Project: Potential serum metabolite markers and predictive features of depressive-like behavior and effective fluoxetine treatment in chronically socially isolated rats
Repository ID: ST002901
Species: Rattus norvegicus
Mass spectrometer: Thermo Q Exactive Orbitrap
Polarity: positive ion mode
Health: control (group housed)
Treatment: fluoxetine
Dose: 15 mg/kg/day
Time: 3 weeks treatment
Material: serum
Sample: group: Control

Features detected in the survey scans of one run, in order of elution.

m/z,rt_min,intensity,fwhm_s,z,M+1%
143.0069,4.11,2.7e5,13,-,-
142.0229,4.11,2.1e5,13,-,-
127.0533,4.11,2.0e5,13,-,-
60.2738,4.11,1.7e5,13,-,-
167.0393,4.11,1.5e5,10,-,-
390.3564,4.16,1.5e6,10,-,-
84.0572,4.16,6.5e5,42,-,-
495.6515,4.16,1.3e5,16,-,-
153.0655,4.16,8.8e4,29,-,-
168.0650,4.22,5.7e5,13,-,-
181.0525,4.22,4.6e5,20,-,-
74.0963,4.22,3.7e5,16,-,-
163.0419,4.22,1.2e5,10,-,-
232.1542,4.22,1.2e5,17,-,-
162.0546,4.22,9.8e4,23,-,-
517.3292,4.27,1.2e6,17,1,29
205.1332,4.27,2.8e5,17,-,-
482.2920,4.27,2.7e5,20,-,-
184.0600,4.27,7.2e4,26,-,-
146.0597,4.27,6.7e4,36,-,-
83.0804,4.27,6.4e4,33,-,-
400.2475,4.27,4.9e4,13,-,-
500.3027,4.33,8.5e5,20,1,28
464.2815,4.33,6.3e5,23,1,29
375.3360,4.33,5.4e5,17,1,26
83.0576,4.33,5.2e5,13,-,-
523.2880,4.33,5.6e4,13,-,-
109.0713,4.33,4.4e4,17,-,-
208.0965,4.33,3.5e4,53,-,-
188.2004,4.38,5.5e5,13,-,-
256.2624,4.38,2.1e5,17,-,-
531.3084,4.38,1.7e5,20,1,29
258.2779,4.38,1.2e5,13,-,-
79.5735,4.38,8.0e4,13,-,-
132.0804,4.38,6.4e4,20,-,-
63.2739,4.38,6.3e4,17,-,-
240.1954,4.38,6.0e4,20,-,-
180.0472,4.38,5.7e4,23,-,-
63.0440,4.38,2.6e4,99,-,-
142.1224,4.38,1.9e4,17,-,-
104.1068,4.44,1.0e6,59,-,-
84.0572,4.44,6.4e5,56,-,-
83.0579,4.44,5.9e5,17,-,-
400.1145,4.44,3.3e5,39,1,19
342.3355,4.44,3.1e5,39,-,-
68.5672,4.44,2.1e5,13,-,-
265.1284,4.44,1.5e5,23,-,-
137.0455,4.44,1.3e5,17,-,-
233.1125,4.44,1.2e5,20,-,-
174.0505,4.44,1.1e5,13,-,-
236.0216,4.44,9.8e4,17,-,-
368.3515,4.44,8.6e4,17,-,-
251.0765,4.44,7.6e4,13,-,-
74.0591,4.44,7.3e4,10,-,-
217.0561,4.44,6.1e4,17,-,-
180.1379,4.44,4.9e4,56,-,-
242.0112,4.44,4.7e4,17,-,-
129.1384,4.44,3.1e4,40,-,-
202.0706,4.44,2.8e4,20,-,-
298.3459,4.44,2.7e4,69,-,-
121.0718,4.44,2.6e4,20,-,-
96.0572,4.44,2.5e4,136,-,-
111.0914,4.44,2.2e4,20,-,-
68.0450,4.44,1.9e4,26,-,-
88.0391,4.49,4.7e5,43,-,-
423.2298,4.49,3.0e5,17,1,26
132.0442,4.49,2.0e5,26,-,-
229.1181,4.49,1.2e5,17,-,-
178.1334,4.49,1.2e5,17,-,-
304.1284,4.49,1.0e5,13,-,-
515.3134,4.49,8.3e4,33,-,-
247.0382,4.49,5.1e4,13,-,-
217.0966,4.49,4.3e4,23,-,-
211.1075,4.49,3.7e4,26,-,-
200.0914,4.49,3.1e4,43,-,-
186.0756,4.49,2.9e4,46,-,-
83.0467,4.49,2.8e4,36,-,-
161.1069,4.49,2.7e4,33,-,-
334.2941,4.55,7.0e5,16,1,19
230.2473,4.55,5.6e5,13,-,-
449.2456,4.55,4.5e5,16,1,30
423.1938,4.55,1.7e5,30,1,29
434.3828,4.55,1.5e5,16,1,31
279.1153,4.55,1.3e5,13,-,-
260.2575,4.55,1.1e5,13,-,-
267.1333,4.55,8.8e4,30,-,-
196.1691,4.55,4.6e4,26,-,-
91.0582,4.55,2.4e4,89,-,-
83.0576,4.60,5.6e5,23,-,-
329.1091,4.60,5.2e5,20,1,18
138.1274,4.60,2.4e5,16,-,-
239.1200,4.60,1.2e5,20,-,-
285.1434,4.60,7.2e4,33,-,-
440.3721,4.60,7.2e4,13,1,36
227.1382,4.60,5.3e4,33,-,-
600.3724,4.60,5.0e4,20,-,-
309.1550,4.60,4.6e4,26,-,-
862.6213,4.60,4.4e4,13,-,-
221.1280,4.60,3.8e4,36,-,-
228.2319,4.60,3.8e4,23,-,-
175.0862,4.66,9.3e5,20,1,11
151.0863,4.66,6.0e5,23,1,9
312.1292,4.66,3.4e5,16,1,17
150.1274,4.66,2.0e5,13,-,-
180.0876,4.66,1.6e5,20,-,-
268.1031,4.66,1.2e5,13,-,-
134.0640,4.66,1.1e5,20,-,-
369.3827,4.66,1.0e5,13,-,-
133.0520,4.66,8.4e4,23,-,-
278.0319,4.66,3.5e4,33,-,-
117.0571,4.66,3.0e4,30,-,-
414.3562,4.66,2.8e4,16,-,-
293.1308,4.66,2.7e4,13,-,-
218.1382,4.66,2.4e4,20,-,-
248.0692,4.71,7.8e5,23,1,8
708.1402,4.71,4.7e5,16,1,31
478.1048,4.71,3.6e5,20,1,18
118.0648,4.71,3.4e5,23,1,9
231.0428,4.71,2.7e5,16,-,-
106.0649,4.71,2.1e5,23,-,-
151.1226,4.71,2.0e5,16,-,-
461.0782,4.71,1.5e5,16,1,16
135.0570,4.71,8.2e4,23,-,-
498.2870,4.71,7.5e4,26,-,-
157.0757,4.71,5.9e4,23,-,-
691.1135,4.71,5.8e4,16,-,-
370.3305,4.71,5.2e4,26,-,-
317.1851,4.71,4.8e4,26,-,-
249.1022,4.71,4.2e4,26,-,-
462.2657,4.71,4.0e4,26,-,-
480.2761,4.71,3.7e4,20,-,-
364.0950,4.71,3.5e4,16,-,-
338.2313,4.71,2.9e4,13,-,-
447.2294,4.71,2.1e4,13,-,-
197.0682,4.71,1.8e4,16,-,-
144.9819,4.77,1.2e6,56,-,-
306.2628,4.77,8.6e5,20,1,15
406.3514,4.77,8.1e5,16,1,24
136.0390,4.77,3.2e5,20,-,-
297.1007,4.77,2.9e5,20,1,10
82.0480,4.77,2.6e5,33,-,-
245.0913,4.77,2.5e5,29,1,14
154.0495,4.77,1.4e5,23,-,-
331.2118,4.77,1.3e5,20,1,25
131.0449,4.77,1.2e5,13,-,-
234.0059,4.77,1.1e5,20,-,-
202.2160,4.77,8.6e4,13,-,-
713.0953,4.77,5.6e4,20,-,-
83.0404,4.77,5.5e4,40,-,-
251.0321,4.77,5.2e4,13,-,-
115.1228,4.77,5.1e4,13,-,-
215.9955,4.77,4.1e4,16,-,-
330.1649,4.77,4.1e4,20,-,-
134.0701,4.77,4.0e4,26,-,-
214.0162,4.77,3.7e4,36,-,-
244.2265,4.77,3.7e4,16,-,-
71.0127,4.77,3.6e4,159,-,-
416.3720,4.77,3.4e4,40,-,-
133.0629,4.77,3.4e4,36,-,-
194.0920,4.77,3.2e4,13,-,-
199.1799,4.77,3.1e4,99,-,-
291.1542,4.77,2.4e4,13,-,-
184.1329,4.77,2.2e4,66,-,-
483.0599,4.77,2.1e4,20,-,-
139.9876,4.77,2.0e4,20,-,-
121.0394,4.82,4.6e5,13,1,7
209.0722,4.82,1.8e5,20,-,-
184.0965,4.82,1.6e5,20,-,-
372.3461,4.82,7.8e4,16,-,-
140.0471,4.82,6.3e4,16,-,-
199.1438,4.82,5.6e4,13,-,-
156.0415,4.82,5.2e4,33,-,-
200.2004,4.82,4.7e4,16,-,-
374.0404,4.82,4.2e4,13,-,-
280.0841,4.82,3.3e4,13,-,-
159.1237,4.82,3.2e4,46,-,-
147.9834,4.82,2.5e4,83,-,-
136.0213,4.82,2.3e4,83,-,-
178.1222,4.82,2.0e4,36,-,-
352.3199,4.82,2.0e4,23,-,-
144.0652,4.88,4.2e5,92,1,8
137.0455,4.88,2.4e5,16,-,-
308.1165,4.88,2.3e5,20,1,12
125.1071,4.88,8.7e4,20,-,-
191.0810,4.88,7.4e4,16,-,-
257.9798,4.88,4.9e4,13,-,-
345.1215,4.88,3.4e4,13,-,-
100.0720,4.88,3.3e4,73,-,-
172.1328,4.88,2.5e4,63,-,-
150.0576,4.88,2.3e4,16,-,-
150.0547,4.93,7.2e5,92,-,-
168.0652,4.93,6.9e5,69,-,-
88.0391,4.93,6.3e5,50,1,6
280.1534,4.93,9.8e4,13,-,-
378.3203,4.93,9.7e4,16,1,26
301.1383,4.93,8.0e4,20,-,-
117.0737,4.93,5.8e4,153,-,-
176.1642,4.93,5.5e4,16,-,-
279.0971,4.93,4.7e4,13,-,-
252.1950,4.93,2.6e4,23,-,-
